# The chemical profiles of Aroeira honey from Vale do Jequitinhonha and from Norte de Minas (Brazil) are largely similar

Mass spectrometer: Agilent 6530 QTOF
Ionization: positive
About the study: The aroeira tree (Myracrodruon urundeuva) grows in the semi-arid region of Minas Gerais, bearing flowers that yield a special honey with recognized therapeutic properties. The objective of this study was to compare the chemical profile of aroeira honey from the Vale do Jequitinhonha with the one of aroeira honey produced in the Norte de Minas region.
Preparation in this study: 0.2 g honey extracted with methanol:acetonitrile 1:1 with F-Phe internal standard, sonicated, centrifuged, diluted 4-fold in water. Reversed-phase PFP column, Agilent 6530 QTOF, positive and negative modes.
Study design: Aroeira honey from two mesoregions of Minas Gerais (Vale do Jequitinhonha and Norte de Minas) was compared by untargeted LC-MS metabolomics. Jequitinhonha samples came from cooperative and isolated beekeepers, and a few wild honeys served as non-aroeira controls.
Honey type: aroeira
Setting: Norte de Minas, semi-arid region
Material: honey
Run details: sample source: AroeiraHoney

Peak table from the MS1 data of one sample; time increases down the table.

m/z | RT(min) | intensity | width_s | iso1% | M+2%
450.157 | 2.68 | 1.2e3 | 7 | - | -
273.031 | 2.68 | 1.1e3 | 4 | - | -
614.181 | 2.69 | 4.3e3 | 8 | 69 | -
444.126 | 2.69 | 3.9e3 | 8 | - | -
434.119 | 2.69 | 2.6e3 | 7 | - | -
370.085 | 2.69 | 2.4e3 | 8 | - | -
398.156 | 2.69 | 2.1e3 | 3 | - | -
174.112 | 2.69 | 1.9e3 | 2 | - | -
188.091 | 2.69 | 1.8e3 | 4 | - | -
396.186 | 2.69 | 1.7e3 | 5 | - | -
114.092 | 2.69 | 1.7e3 | 6 | - | -
367.167 | 2.69 | 1.7e3 | 4 | - | -
264.144 | 2.69 | 1.6e3 | 4 | - | -
378.174 | 2.69 | 1.6e3 | 6 | - | -
306.116 | 2.69 | 1.5e3 | 4 | - | -
297.127 | 2.69 | 1.5e3 | 3 | - | -
287.123 | 2.69 | 1.4e3 | 6 | - | -
174.046 | 2.69 | 1.4e3 | 9 | - | -
513.121 | 2.69 | 1.4e3 | 4 | - | -
524.228 | 2.69 | 1.1e3 | 3 | - | -
444.627 | 2.69 | 1.0e3 | 8 | - | -
1085.260 | 2.69 | 9.6e2 | 7 | - | -
435.134 | 2.70 | 4.1e3 | 8 | 32 | -
397.043 | 2.70 | 3.9e3 | 10 | - | -
247.040 | 2.70 | 3.5e3 | 19 | - | -
739.160 | 2.70 | 3.0e3 | 8 | - | -
264.076 | 2.70 | 2.8e3 | 8 | - | -
394.171 | 2.70 | 2.8e3 | 3 | - | -
273.072 | 2.70 | 2.6e3 | 2 | - | -
453.120 | 2.70 | 2.2e3 | 3 | - | -
321.048 | 2.70 | 2.1e3 | 5 | - | -
1047.292 | 2.70 | 2.0e3 | 5 | - | -
526.146 | 2.70 | 1.9e3 | 11 | - | -
264.578 | 2.70 | 1.8e3 | 5 | - | -
137.018 | 2.70 | 1.7e3 | 14 | - | -
721.150 | 2.70 | 1.6e3 | 3 | - | -
361.151 | 2.70 | 1.2e3 | 5 | - | -
143.020 | 2.71 | 4.2e3 | 5 | - | -
337.022 | 2.71 | 3.4e3 | 13 | - | -
146.023 | 2.71 | 3.2e3 | 12 | - | -
664.205 | 2.71 | 3.1e3 | 2 | - | -
354.112 | 2.71 | 3.0e3 | 6 | 45 | -
245.052 | 2.71 | 2.6e3 | 10 | - | -
533.151 | 2.71 | 2.5e3 | 5 | 40 | -
321.050 | 2.71 | 2.3e3 | 14 | - | -
243.018 | 2.71 | 2.0e3 | 12 | - | -
136.040 | 2.71 | 1.9e3 | 2 | - | -
199.018 | 2.71 | 1.9e3 | 14 | - | -
183.049 | 2.71 | 1.6e3 | 4 | - | -
279.003 | 2.71 | 1.5e3 | 7 | - | -
361.078 | 2.71 | 1.5e3 | 6 | - | -
280.054 | 2.71 | 1.3e3 | 7 | - | -
293.171 | 2.71 | 1.2e3 | 4 | - | -
452.108 | 2.71 | 1.2e3 | 7 | - | -
140.963 | 2.71 | 1.1e3 | 4 | - | -
218.981 | 2.71 | 1.1e3 | 8 | - | -
186.074 | 2.71 | 1.0e3 | 3 | - | -
112.993 | 2.71 | 1.0e3 | 6 | - | -
116.046 | 2.72 | 4.2e3 | 4 | - | -
579.100 | 2.72 | 3.5e3 | 15 | - | -
110.061 | 2.72 | 3.0e3 | 6 | - | -
383.080 | 2.72 | 2.8e3 | 16 | - | -
581.094 | 2.72 | 1.8e3 | 13 | - | -
156.022 | 2.72 | 1.7e3 | 10 | - | -
205.030 | 2.72 | 1.7e3 | 9 | - | -
502.155 | 2.72 | 1.6e3 | 5 | - | -
301.050 | 2.72 | 1.6e3 | 14 | - | -
396.037 | 2.72 | 1.5e3 | 3 | - | -
348.097 | 2.72 | 1.3e3 | 3 | - | -
387.039 | 2.72 | 1.3e3 | 10 | - | -
469.063 | 2.72 | 1.2e3 | 8 | - | -
146.117 | 2.72 | 1.2e3 | 4 | - | -
162.113 | 2.73 | 4.1e3 | 4 | - | -
169.009 | 2.73 | 4.0e3 | 20 | - | -
277.050 | 2.73 | 3.4e3 | 16 | - | -
145.009 | 2.73 | 3.0e3 | 20 | - | -
759.163 | 2.73 | 2.2e3 | 8 | - | -
921.214 | 2.73 | 1.6e3 | 8 | - | -
369.029 | 2.73 | 1.6e3 | 13 | - | -
273.029 | 2.73 | 1.5e3 | 16 | - | -
229.026 | 2.73 | 1.5e3 | 5 | - | -
130.086 | 2.73 | 1.4e3 | 5 | - | -
355.106 | 2.73 | 1.3e3 | 5 | - | -
263.561 | 2.73 | 1.2e3 | 5 | - | -
189.014 | 2.73 | 1.2e3 | 5 | - | -
257.052 | 2.73 | 1.1e3 | 6 | - | -
740.160 | 2.73 | 1.0e3 | 4 | - | -
463.071 | 2.73 | 1.0e3 | 6 | - | -
182.997 | 2.73 | 3.6e3 | 19 | - | -
261.029 | 2.73 | 3.5e3 | 15 | - | -
289.001 | 2.73 | 2.7e3 | 14 | - | -
451.030 | 2.73 | 2.6e3 | 18 | - | -
289.054 | 2.73 | 1.7e3 | 5 | - | -
479.044 | 2.73 | 1.6e3 | 4 | - | -
152.024 | 2.73 | 1.4e3 | 15 | - | -
885.238 | 2.73 | 1.4e3 | 7 | - | -
247.080 | 2.73 | 1.3e3 | 6 | - | -
101.024 | 2.73 | 1.3e3 | 13 | - | -
144.021 | 2.73 | 1.2e3 | 5 | - | -
761.161 | 2.73 | 1.1e3 | 8 | - | -
187.018 | 2.74 | 3.6e3 | 18 | - | -
382.082 | 2.74 | 3.0e3 | 14 | - | -
331.061 | 2.74 | 2.6e3 | 15 | - | -
707.220 | 2.74 | 2.6e3 | 8 | - | -
291.113 | 2.74 | 2.0e3 | 3 | - | -
379.033 | 2.74 | 1.9e3 | 13 | - | -
282.072 | 2.74 | 1.6e3 | 5 | - | -
229.029 | 2.74 | 1.6e3 | 12 | - | -
585.116 | 2.74 | 1.6e3 | 17 | - | -
641.099 | 2.74 | 1.5e3 | 12 | - | -
275.993 | 2.74 | 1.5e3 | 15 | - | -
541.176 | 2.74 | 1.4e3 | 5 | - | -
227.043 | 2.74 | 1.3e3 | 8 | - | -
443.177 | 2.74 | 1.2e3 | 7 | - | -
231.017 | 2.74 | 1.0e3 | 5 | - | -
228.977 | 2.74 | 9.8e2 | 5 | - | -
291.039 | 2.75 | 3.1e3 | 14 | - | -
295.012 | 2.75 | 2.9e3 | 10 | - | -
241.030 | 2.75 | 2.3e3 | 9 | - | -
495.019 | 2.75 | 1.5e3 | 14 | - | -
309.131 | 2.75 | 1.5e3 | 4 | - | -
127.073 | 2.75 | 1.5e3 | 14 | - | -
445.121 | 2.75 | 1.3e3 | 4 | - | -
126.948 | 2.76 | 4.1e3 | 21 | - | -
433.020 | 2.76 | 3.9e3 | 16 | - | -
167.023 | 2.76 | 2.8e3 | 9 | - | -
124.992 | 2.76 | 2.4e3 | 21 | - | -
158.082 | 2.76 | 2.2e3 | 16 | - | -
286.092 | 2.76 | 1.7e3 | 18 | - | -
175.016 | 2.76 | 1.5e3 | 4 | - | -
271.042 | 2.76 | 1.5e3 | 11 | - | -
188.971 | 2.76 | 1.4e3 | 7 | - | -
309.011 | 2.76 | 1.1e3 | 9 | - | -
441.093 | 2.76 | 1.0e3 | 12 | - | -
307.012 | 2.77 | 4.3e3 | 11 | - | -
219.018 | 2.77 | 3.6e3 | 17 | - | -
233.121 | 2.77 | 2.1e3 | 4 | - | -
289.051 | 2.77 | 1.9e3 | 16 | - | -
159.025 | 2.77 | 1.7e3 | 9 | - | -
378.178 | 2.77 | 1.4e3 | 4 | - | -
283.042 | 2.77 | 1.3e3 | 8 | - | -
580.100 | 2.77 | 9.8e2 | 7 | - | -
101.008 | 2.78 | 1.7e3 | 17 | - | -
110.012 | 2.78 | 1.7e3 | 23 | - | -
170.033 | 2.78 | 1.4e3 | 7 | - | -
205.058 | 2.78 | 1.3e3 | 8 | - | -
325.073 | 2.78 | 1.2e3 | 10 | - | -
279.000 | 2.78 | 9.7e2 | 8 | - | -
114.948 | 2.79 | 3.9e3 | 20 | - | -
161.030 | 2.79 | 1.9e3 | 5 | - | -
114.997 | 2.79 | 1.8e3 | 9 | - | -
230.103 | 2.79 | 1.7e3 | 14 | - | -
247.078 | 2.79 | 1.6e3 | 9 | - | -
136.047 | 2.79 | 1.6e3 | 6 | - | -
192.042 | 2.79 | 1.5e3 | 6 | - | -
139.018 | 2.79 | 1.4e3 | 5 | - | -
374.166 | 2.79 | 1.2e3 | 14 | - | -
319.143 | 2.79 | 1.1e3 | 8 | - | -
129.073 | 2.79 | 9.9e2 | 5 | - | -
198.089 | 2.79 | 2.6e3 | 7 | - | -
169.049 | 2.79 | 1.3e3 | 3 | - | -
377.106 | 2.79 | 1.1e3 | 5 | - | -
173.028 | 2.80 | 2.2e3 | 12 | - | -
249.029 | 2.80 | 2.2e3 | 3 | - | -
310.140 | 2.80 | 1.8e3 | 4 | - | -
273.072 | 2.80 | 1.7e3 | 8 | - | -
131.017 | 2.80 | 1.6e3 | 11 | - | -
168.958 | 2.80 | 1.5e3 | 12 | - | -
589.126 | 2.80 | 1.5e3 | 14 | - | -
201.048 | 2.80 | 1.5e3 | 4 | - | -
156.958 | 2.80 | 1.5e3 | 17 | - | -
283.039 | 2.80 | 1.2e3 | 5 | - | -
155.953 | 2.80 | 1.2e3 | 9 | - | -
691.194 | 2.80 | 1.1e3 | 4 | - | -
398.160 | 2.80 | 1.1e3 | 5 | - | -
207.031 | 2.80 | 1.1e3 | 5 | - | -
113.021 | 2.80 | 1.1e3 | 7 | - | -
138.967 | 2.80 | 9.6e2 | 4 | - | -
112.051 | 2.81 | 4.4e3 | 5 | - | -
296.077 | 2.81 | 3.2e3 | 7 | 37 | -
189.010 | 2.81 | 3.1e3 | 7 | - | -
597.110 | 2.81 | 3.0e3 | 17 | - | -
280.131 | 2.81 | 2.9e3 | 7 | - | -
292.139 | 2.81 | 2.9e3 | 10 | - | -
110.069 | 2.81 | 2.0e3 | 7 | - | -
136.991 | 2.81 | 1.1e3 | 3 | - | -
313.047 | 2.81 | 9.6e2 | 8 | - | -
215.050 | 2.82 | 3.9e3 | 5 | - | -
206.045 | 2.82 | 3.2e3 | 5 | - | -
417.047 | 2.82 | 2.2e3 | 18 | - | -
309.049 | 2.82 | 2.0e3 | 13 | - | -
383.077 | 2.82 | 1.4e3 | 6 | - | -
325.022 | 2.82 | 1.3e3 | 8 | - | -
175.018 | 2.82 | 1.2e3 | 8 | - | -
199.056 | 2.82 | 1.1e3 | 4 | - | -
139.039 | 2.83 | 3.0e3 | 3 | - | -
125.021 | 2.83 | 2.5e3 | 7 | - | -
307.062 | 2.83 | 2.5e3 | 14 | - | -
287.071 | 2.83 | 1.7e3 | 5 | - | -
128.986 | 2.83 | 1.7e3 | 6 | - | -
